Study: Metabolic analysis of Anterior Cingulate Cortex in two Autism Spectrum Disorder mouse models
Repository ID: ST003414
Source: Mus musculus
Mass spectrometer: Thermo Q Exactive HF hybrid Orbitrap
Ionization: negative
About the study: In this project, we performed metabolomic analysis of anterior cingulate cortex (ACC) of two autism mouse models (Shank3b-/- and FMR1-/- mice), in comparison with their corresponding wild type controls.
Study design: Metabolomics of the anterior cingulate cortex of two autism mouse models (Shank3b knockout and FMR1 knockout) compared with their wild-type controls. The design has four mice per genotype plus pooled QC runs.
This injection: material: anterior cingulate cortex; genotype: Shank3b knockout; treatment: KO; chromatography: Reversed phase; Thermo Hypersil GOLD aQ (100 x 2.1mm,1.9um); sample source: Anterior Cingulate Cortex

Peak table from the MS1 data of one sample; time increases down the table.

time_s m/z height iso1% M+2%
897 630.3792 4.2e5 - -
897 284.5599 4.2e5 - -
897 385.2817 4.1e5 - -
897 377.2362 4.0e5 - -
897 608.3221 3.0e5 - -
897 381.1604 3.0e5 - -
897 675.4896 1.0e6 40 -
897 907.6390 9.7e5 58 54
897 384.3126 7.9e5 - -
897 401.2899 6.5e5 - -
897 568.4827 6.4e5 - -
897 631.4805 4.2e5 - -
897 794.5729 4.1e5 65 -
897 267.2343 3.2e5 - -
897 400.2927 3.1e5 - -
897 778.5605 3.0e5 - -
897 118.9273 2.4e5 - -
897 753.4667 2.4e5 - -
898 282.8918 8.9e5 - -
898 749.5347 8.9e5 - -
898 390.2690 5.2e5 - -
898 1088.8272 5.1e5 64 -
898 774.5465 3.7e5 48 -
898 379.2478 3.3e5 - -
898 594.3434 2.8e5 - -
898 852.6116 2.4e5 - -
898 611.5271 8.2e5 - -
898 437.2896 5.9e5 - -
898 696.3746 2.9e5 - -
898 208.0469 1.6e5 - -
899 667.4814 6.2e5 49 -
899 635.5041 4.7e5 - -
899 724.5309 3.6e5 73 -
900 338.2171 7.0e5 - -
900 205.0872 5.6e5 - -
900 401.3085 4.7e5 - -
900 413.2690 4.1e5 - -
900 511.3059 3.2e5 - -
900 442.2845 2.7e5 - -
900 238.0381 1.6e5 - -
900 173.9553 1.5e5 - -
900 116.9516 1.2e5 - -
900 261.0423 9.9e5 - -
900 263.0350 9.7e5 - -
900 455.1930 7.7e5 45 -
900 409.2640 7.2e5 25 -
900 340.2867 6.2e5 - -
900 306.0463 5.8e5 - -
900 153.0160 5.3e5 - -
900 244.9551 4.4e5 - -
900 152.0197 4.2e5 - -
900 443.2818 4.1e5 - -
900 204.0908 3.8e5 - -
900 114.9345 3.6e5 - -
900 243.9586 3.5e5 - -
900 133.0098 3.0e5 - -
900 260.0463 3.0e5 - -
900 580.3285 3.0e5 - -
900 176.0203 2.9e5 - -
900 216.0389 2.9e5 - -
900 218.9586 2.7e5 - -
900 177.0168 2.6e5 - -
900 375.2747 2.2e5 - -
900 275.0580 2.1e5 - -
900 132.0134 2.1e5 - -
900 128.9502 1.9e5 - -
900 380.1915 1.6e5 - -
900 207.9793 1.6e5 - -
900 304.0532 1.5e5 - -
900 133.9241 1.5e5 - -
900 640.2422 1.5e5 - -
900 602.3481 1.4e5 - -
900 792.5789 1.2e5 - -
900 102.9325 1.1e5 - -
900 512.1422 1.1e5 - -
900 648.3326 1.1e5 - -
901 221.0236 1.0e6 - -
901 462.3009 1.0e6 25 -
901 230.8700 5.9e5 - -
901 201.8595 5.1e5 - -
901 757.3344 4.3e5 74 -
901 485.2259 3.6e5 - -
901 194.0309 3.0e5 - -
901 198.8649 2.7e5 - -
901 195.0270 2.5e5 - -
901 101.9246 2.0e5 - -
901 231.8702 1.3e5 - -
901 132.9430 1.3e5 - -
901 258.9705 1.2e5 - -
902 531.2318 8.1e5 40 16
902 750.5377 2.5e5 - -
902 456.2281 1.7e5 - -
902 201.9581 1.6e5 - -
902 457.2272 1.4e5 - -
903 568.3638 2.4e5 37 -
903 429.2304 1.5e5 - -
903 603.1619 1.4e5 - -
903 399.1706 1.3e5 - -
904 437.2690 3.6e5 - -
904 453.2907 3.0e5 - -
904 259.9999 1.2e5 - -
904 634.3391 1.1e5 - -
904 319.2649 1.1e5 - -
905 346.2478 3.7e5 - -
905 606.3800 2.3e5 - -
905 115.9173 1.4e5 - -
905 115.9290 1.2e5 - -
905 234.8207 1.2e5 - -
906 363.2404 1.1e5 - -
906 620.3589 1.1e5 - -
907 409.2462 7.4e5 27 -
907 342.2482 3.9e5 - -
907 415.3080 3.0e5 - -
907 497.3167 1.9e5 - -
907 864.5779 1.4e5 - -
908 596.3591 5.6e5 28 -
909 340.2325 2.4e5 - -
909 610.3766 1.7e5 - -
910 357.2808 8.8e5 25 -
910 203.9465 3.7e5 - -
910 316.7797 3.4e5 35 -
910 546.3217 3.3e5 29 -
910 199.8516 2.1e5 - -
910 432.1567 1.9e5 - -
910 506.3271 1.7e5 - -
910 260.8614 1.3e5 - -
910 387.1482 8.7e5 - -
910 204.9428 7.9e5 - -
910 744.5578 4.6e5 47 -
910 214.8600 2.6e5 - -
910 386.1506 2.0e5 - -
910 132.9007 1.6e5 - -
910 580.2371 1.3e5 - -
912 217.8545 5.3e5 - -
912 141.9291 4.4e5 - -
912 443.0667 4.3e5 39 -
912 698.4261 3.4e5 - -
912 230.9394 3.3e5 - -
912 307.0428 2.9e5 - -
912 407.3544 2.2e5 - -
912 265.0306 2.2e5 - -
912 564.3326 1.2e5 - -
912 308.0414 1.1e5 - -
912 264.0346 3.3e5 - -
912 712.4429 1.9e5 - -
912 162.9313 1.5e5 - -
912 592.3637 1.5e5 - -
913 341.2704 2.1e5 - -
913 368.2638 1.5e5 - -
913 218.8531 1.3e5 - -
913 205.9430 1.3e5 - -
913 320.0614 1.1e5 - -
914 161.9361 5.7e5 - -
914 445.2410 4.1e5 - -
914 229.9430 2.8e5 - -
914 388.1496 2.6e5 - -
914 374.2401 2.0e5 - -
914 287.2224 1.5e5 - -
914 464.2508 1.5e5 - -
914 463.2526 1.4e5 - -
914 898.5120 1.4e5 - -
914 341.1467 1.3e5 - -
914 242.1768 1.2e5 - -
914 532.2588 1.2e5 - -
914 465.2470 1.1e5 - -
914 459.2563 1.1e5 - -
914 258.9705 1.1e5 - -
915 842.5945 1.0e6 53 18
915 431.1552 7.1e5 - -
915 444.2442 4.8e5 - -
915 489.2481 3.1e5 40 -
915 419.2446 2.4e5 - -
915 389.2524 2.1e5 - -
915 671.4560 1.4e5 - -
915 242.8505 1.3e5 - -
915 447.2365 1.1e5 - -
915 116.9058 1.1e5 - -
915 252.9291 1.1e5 - -
916 488.2515 3.9e5 - -
916 430.1590 3.3e5 - -
916 375.2365 3.0e5 - -
916 487.2545 2.7e5 - -
916 281.8260 2.5e5 - -
916 421.2401 2.4e5 - -
916 377.2324 2.3e5 - -
916 446.2411 2.2e5 - -
916 376.2362 1.9e5 - -
916 760.5316 1.8e5 50 -
916 217.9624 1.8e5 - -
916 445.1714 1.6e5 - -
916 119.9248 1.4e5 - -
916 301.2385 1.3e5 - -
916 391.2893 1.3e5 - -
916 162.9348 1.2e5 - -
916 401.1638 1.2e5 - -
917 745.3714 3.0e5 - -
917 418.2477 2.0e5 - -
917 636.3901 2.0e5 - -
917 423.2619 1.5e5 - -
917 622.3740 1.3e5 - -
917 768.5486 1.3e5 - -
917 710.5596 1.3e5 - -
917 918.4891 1.2e5 - -
918 766.5419 8.3e5 - -
918 460.2258 6.1e5 - -
918 281.6185 4.1e5 - -
918 284.9249 4.1e5 - -
918 165.0413 2.3e5 - -
918 432.2632 1.9e5 - -
918 433.2596 1.8e5 - -
918 388.2559 1.5e5 - -
918 790.6251 1.5e5 - -
918 402.3093 1.2e5 - -
918 105.0176 1.2e5 - -
918 873.5459 1.1e5 - -
919 806.6305 1.1e6 54 -
919 337.2736 9.5e5 22 -
919 571.4952 8.7e5 34 -
919 459.2275 6.9e5 - -
919 437.2683 6.6e5 27 -
919 619.4810 6.2e5 56 -
919 284.9342 4.1e5 - -
919 281.6092 4.0e5 - -
919 605.4653 3.6e5 31 -
919 461.2240 3.5e5 27 -
919 909.6555 3.3e5 - -
919 836.5461 2.6e5 55 -
919 677.5043 2.5e5 - -
919 654.3093 2.3e5 - -
919 570.4979 2.3e5 - -
919 420.2436 2.2e5 - -
919 286.6103 1.7e5 - -
919 655.3126 1.6e5 - -
919 145.5956 1.3e5 - -
919 207.0317 1.1e5 - -
920 567.5371 1.2e6 45 -
920 589.5193 8.9e5 44 -
920 831.6778 8.6e5 70 32
920 508.3419 7.0e5 32 -
920 598.3746 4.4e5 24 -
920 344.2863 4.4e5 - -
920 403.3057 3.5e5 - -
920 135.8953 3.2e5 - -
920 910.6570 3.2e5 43 -
920 393.2688 2.6e5 - -
920 568.3630 2.4e5 - -
920 684.4769 2.3e5 - -
920 1096.7938 2.2e5 88 -
920 683.4774 2.1e5 - -
920 848.8085 2.0e5 - -
920 197.6355 2.0e5 - -
920 183.0303 1.5e5 - -
920 197.6411 1.3e5 - -
920 387.2970 1.3e5 - -
920 267.0145 1.2e5 - -
921 890.4678 5.8e5 54 -
921 767.5449 4.2e5 - -
921 872.5437 2.0e5 - -
921 381.2627 1.9e5 - -
921 437.1987 1.9e5 - -
921 983.5458 1.7e5 72 -
921 459.1379 1.6e5 - -
921 427.3228 1.5e5 - -
921 271.2285 1.4e5 - -
921 235.9803 1.3e5 - -
921 197.8867 1.2e5 - -
921 143.9256 2.0e5 - -
921 137.8924 1.2e5 - -
922 804.5788 4.6e5 53 -
922 944.4746 1.3e5 - -
923 464.3159 8.7e5 - -
923 888.5388 1.6e5 - -
924 443.2485 5.1e5 - -
924 399.3125 3.5e5 27 -
924 265.2544 2.4e5 - -
924 600.5142 1.2e5 55 -
925 359.2964 1.1e6 26 -
925 696.4900 4.2e5 55 18
925 529.2815 1.7e5 45 -
926 115.9442 3.5e5 - -
926 608.3966 2.6e5 - -
926 590.5348 1.3e5 54 -
926 415.3059 1.2e5 - -
927 585.1996 4.3e5 51 15
927 485.2744 3.7e5 42 -
929 429.3404 3.4e5 28 -
929 457.2278 3.2e5 32 -
929 401.3086 2.2e5 - -
929 483.2241 1.3e5 - -
929 403.3058 1.1e5 - -
930 115.9173 1.6e5 - -
931 115.9432 3.1e5 - -
931 115.9162 1.5e5 - -
933 857.5217 2.3e5 52 -
934 115.8993 2.5e5 - -
934 297.2808 5.8e5 21 -
934 335.2965 3.3e5 26 -
935 888.6260 1.3e5 58 -
936 736.5758 2.2e5 48 -
936 724.5318 1.1e5 - -
937 165.8379 2.5e5 - -
939 310.2760 6.2e5 21 -
939 163.8409 2.3e5 - -
939 115.9435 2.3e5 - -
940 208.9221 1.7e5 - -
940 804.6155 1.5e5 - -
942 763.3276 2.5e5 64 -
942 866.4676 3.7e5 62 22
942 864.5397 2.0e5 59 -
942 746.3735 1.8e5 - -
942 260.9565 1.5e5 - -
942 191.6355 1.5e5 - -
942 848.5410 1.2e5 47 -
944 115.8979 2.1e5 - -
945 304.0534 1.3e5 - -
945 685.3536 4.3e5 - -
946 801.9446 3.5e5 94 -
946 115.9231 3.0e5 - -
946 826.5999 1.9e5 55 -
947 931.9988 3.4e5 65 -
947 771.9332 3.2e5 79 -
948 861.5463 2.1e5 57 -
948 883.5365 1.6e5 - -
949 805.6113 6.3e5 51 13
949 715.5768 2.0e5 50 -
949 798.6490 1.4e5 - -
949 775.5999 1.3e5 - -
949 765.5701 1.1e5 - -
950 644.5043 6.5e5 41 12
951 115.9163 1.2e5 - -
952 648.3327 2.1e5 - -
953 198.1445 3.2e5 - -
953 769.5376 1.9e5 - -
953 906.5718 1.9e5 - -
953 1256.9314 1.7e5 - -
953 830.5937 1.5e5 48 -
954 647.4676 9.5e5 45 11
954 792.1891 1.2e5 59 -
954 702.5116 1.1e5 - -
955 732.5575 3.7e5 43 -
955 890.5757 1.4e5 - -
956 778.5624 6.4e5 45 -
956 874.5807 2.3e5 47 -
956 792.6642 1.7e5 44 -
956 706.4812 1.5e5 - -
956 198.3955 1.5e5 - -
956 198.1504 1.2e5 - -
956 969.5397 1.1e5 - -
956 907.5765 1.1e5 - -
957 864.5086 5.7e5 56 -
957 718.5415 4.9e5 40 11
957 768.5335 4.3e5 - -
957 770.5318 1.6e5 - -
958 931.4972 3.3e5 - -
958 649.3317 1.4e5 - -
958 115.9162 1.3e5 - -
958 842.5561 1.1e5 - -
959 647.3317 3.9e5 - -
959 465.3077 2.5e5 37 -
959 729.4714 1.5e5 42 -
960 838.5637 3.8e5 50 -
960 691.3382 1.3e5 - -
961 908.6064 3.7e5 54 18
961 115.9240 2.8e5 - -
961 1090.4820 1.4e5 - -
962 869.6140 7.7e5 29 -
962 788.5473 7.5e5 44 -
962 115.8985 2.2e5 - -
962 864.5779 1.5e5 - -
963 431.2191 1.4e5 - -
964 336.3280 7.3e5 22 -
964 806.5489 1.4e5 62 -
966 725.3088 2.0e5 67 -
966 837.6000 1.7e5 - -
966 611.4292 1.1e5 - -
967 757.3349 9.2e5 70 31
967 795.5517 3.2e5 - -
967 661.3596 3.0e5 53 -
967 653.4134 2.9e5 61 26
967 911.5622 2.7e5 83 -
967 168.9635 2.7e5 - -
967 932.5879 2.6e5 - -
967 182.9791 2.5e5 - -
967 671.3881 2.0e5 51 41
967 723.4190 1.8e5 58 45
967 765.3227 1.4e5 64 -
967 688.3756 1.4e5 64 -
967 215.0054 1.3e5 - -
967 739.3961 1.2e5 - -
967 533.4079 1.1e5 - -
967 1003.5563 1.1e5 - -
967 740.3948 1.1e5 - -
968 744.5571 1.0e6 42 -
968 699.4990 8.3e5 47 -
968 851.5956 8.1e5 70 -
968 699.4198 6.2e5 53 22
968 549.4017 6.0e5 39 -
968 911.6165 4.7e5 69 44
968 697.4225 3.0e5 65 -
968 606.4303 2.9e5 - -
